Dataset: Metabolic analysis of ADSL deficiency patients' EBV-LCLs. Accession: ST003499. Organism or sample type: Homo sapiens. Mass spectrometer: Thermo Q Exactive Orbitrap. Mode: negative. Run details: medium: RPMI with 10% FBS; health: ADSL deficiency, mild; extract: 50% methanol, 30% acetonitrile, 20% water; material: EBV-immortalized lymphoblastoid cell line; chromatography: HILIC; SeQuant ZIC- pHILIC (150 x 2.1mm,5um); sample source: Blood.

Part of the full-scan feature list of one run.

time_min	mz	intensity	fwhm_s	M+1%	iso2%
18.34	200.942	4.8e6	16	3	6
18.34	118.958	1.6e6	6	-	-
18.34	304.870	1.6e6	11	5	15
18.34	156.952	1.3e6	16	-	-
18.34	382.819	8.5e5	10	-	-
18.36	342.826	1.8e6	10	-	-
18.36	87.045	1.4e6	37	-	-
18.36	141.974	7.2e5	9	-	-
18.38	220.887	1.2e7	14	3	14
18.38	276.854	2.4e6	11	3	22
18.38	194.908	1.2e6	14	-	-
18.38	282.888	7.7e5	14	4	17
18.41	160.949	1.4e7	15	2	7
18.41	72.970	3.0e6	15	-	-
18.41	320.844	1.7e6	11	4	22
18.41	358.800	8.7e5	10	-	-
18.43	116.960	2.4e7	15	1	8
18.43	139.976	1.0e7	17	-	-
18.43	95.986	6.9e6	13	-	-
18.43	236.861	5.3e6	10	3	21
18.43	198.905	5.2e6	13	3	16
18.43	154.915	1.8e6	13	-	-
18.43	216.916	1.6e6	13	-	-
18.43	172.917	9.4e5	18	-	-
18.43	260.906	9.1e5	13	-	-
18.43	336.818	8.6e5	10	-	-
18.51	101.061	2.2e6	100	-	-
18.55	90.971	1.8e6	9	-	-
18.55	96.970	1.5e6	9	-	-
18.58	94.993	7.7e5	14	-	-
18.60	143.108	8.6e5	10	-	-
18.64	93.035	3.0e6	31	-	-
18.66	94.981	4.5e6	24	-	-
18.66	87.045	1.2e6	23	-	-
18.68	100.986	9.3e6	13	-	-
18.85	90.971	2.2e6	18	-	-
18.89	84.009	7.3e5	69	-	-
18.94	93.035	2.7e6	41	-	-
18.96	87.045	1.2e6	59	-	-
18.98	90.971	2.4e6	10	-	-
19.00	143.108	8.6e5	6	-	-
19.04	94.993	9.8e5	36	-	-
19.06	96.970	1.7e6	36	-	-
19.15	90.971	2.4e6	9	-	-
19.25	100.986	5.6e6	20	-	-
19.28	94.981	4.7e6	33	-	-
19.32	89.025	8.8e5	24	-	-
19.34	143.108	8.7e5	28	-	-
19.47	116.929	3.5e6	5	-	-
19.47	194.906	2.9e6	5	-	-
19.47	90.971	2.6e6	19	-	-
19.47	96.970	1.7e6	42	-	-
19.51	100.986	4.8e6	9	-	-
19.51	90.972	2.4e6	5	-	-
19.55	94.981	4.6e6	10	-	-
19.55	143.108	8.8e5	6	-	-
19.70	89.025	9.3e5	18	-	-
19.72	100.986	4.4e6	41	-	-
19.77	90.971	2.4e6	8	-	-
19.81	93.035	2.6e6	11	-	-
19.81	143.108	8.7e5	5	-	-
19.83	87.045	1.2e6	13	-	-
19.91	89.025	8.7e5	6	-	-
19.96	143.108	8.6e5	31	-	-
19.98	93.035	2.8e6	14	-	-
19.98	96.970	1.5e6	23	-	-
20.04	101.061	2.0e6	26	-	-
20.06	94.981	4.8e6	70	-	-
20.08	144.975	9.6e5	69	-	-
20.11	89.025	8.6e5	18	-	-
20.36	94.993	1.3e6	5	-	-
20.41	90.971	2.7e6	10	-	-
20.41	96.970	1.6e6	31	-	-
20.41	89.025	9.2e5	17	-	-
20.49	169.098	8.0e5	36	-	-
20.51	90.971	2.8e6	19	-	-
20.53	94.993	1.4e6	38	-	-
20.55	100.986	3.5e6	8	-	-
20.68	100.986	3.5e6	22	-	-
20.75	169.098	1.1e6	26	8	-
20.79	143.108	8.6e5	28	-	-
20.85	89.025	9.6e5	23	-	-
21.03	94.981	4.9e6	17	-	-
21.03	90.971	2.1e6	47	-	-
21.15	94.981	4.7e6	6	-	-
21.17	89.025	8.9e5	28	-	-
21.20	144.975	8.0e5	33	-	-
21.24	194.906	3.9e6	5	-	-
21.24	116.929	3.2e6	5	-	-
21.28	143.108	9.0e5	31	-	-
21.39	94.981	4.4e6	10	-	-
21.43	93.035	3.0e6	6	-	-
21.52	87.045	1.2e6	82	-	-
21.54	89.025	8.0e5	10	-	-
21.54	84.009	7.4e5	101	-	-
21.56	143.108	9.6e5	20	-	-
21.62	89.025	8.4e5	5	-	-
21.71	101.061	2.2e6	120	-	-
21.71	89.025	8.6e5	27	-	-
21.73	143.108	9.4e5	14	-	-
21.77	91.022	1.8e6	221	-	-
21.82	93.035	3.1e6	22	-	-
22.07	90.971	9.7e5	41	-	-
22.16	93.035	3.2e6	6	-	-
22.18	89.025	7.8e5	8	-	-
22.35	105.936	9.2e5	86	-	-
22.39	93.035	3.4e6	28	-	-
22.39	101.061	2.3e6	20	-	-
22.41	143.108	1.0e6	47	-	-
22.52	87.045	1.3e6	59	-	-
22.60	84.009	8.8e5	65	-	-
22.67	94.981	4.5e6	17	-	-
22.67	89.025	7.4e5	31	-	-
22.88	87.045	1.3e6	27	-	-
22.92	90.971	8.2e5	32	-	-
22.94	91.022	1.7e6	38	-	-
22.94	143.108	1.0e6	24	-	-
23.05	94.981	4.5e6	24	-	-
23.09	94.981	4.5e6	6	-	-
23.16	84.009	9.5e5	61	-	-
23.20	93.035	3.6e6	48	-	-
23.20	143.108	1.2e6	10	-	-
23.33	143.108	1.1e6	5	-	-
23.37	105.936	8.8e5	46	-	-
23.41	143.108	1.0e6	5	-	-
23.50	143.108	1.0e6	11	-	-
23.52	87.045	1.3e6	66	-	-
23.58	94.981	4.6e6	11	-	-
23.69	105.936	7.8e5	24	-	-
23.71	93.035	3.6e6	23	-	-
23.71	121.030	8.7e5	658	-	-
23.92	93.035	3.6e6	14	-	-
23.92	143.108	1.2e6	19	-	-
23.94	94.981	4.7e6	22	-	-
24.05	84.009	9.0e5	28	-	-
24.05	105.936	7.9e5	13	-	-
24.26	93.035	3.3e6	9	-	-
24.30	94.981	4.7e6	24	-	-
24.30	87.045	1.3e6	13	-	-
24.30	143.108	1.1e6	15	-	-
24.45	93.035	3.3e6	9	-	-
24.53	94.981	4.8e6	10	-	-
24.58	143.108	1.1e6	13	-	-
24.60	93.035	3.4e6	5	-	-
24.70	94.981	4.7e6	5	-	-
24.77	94.981	4.8e6	17	-	-
24.79	93.035	3.4e6	10	-	-
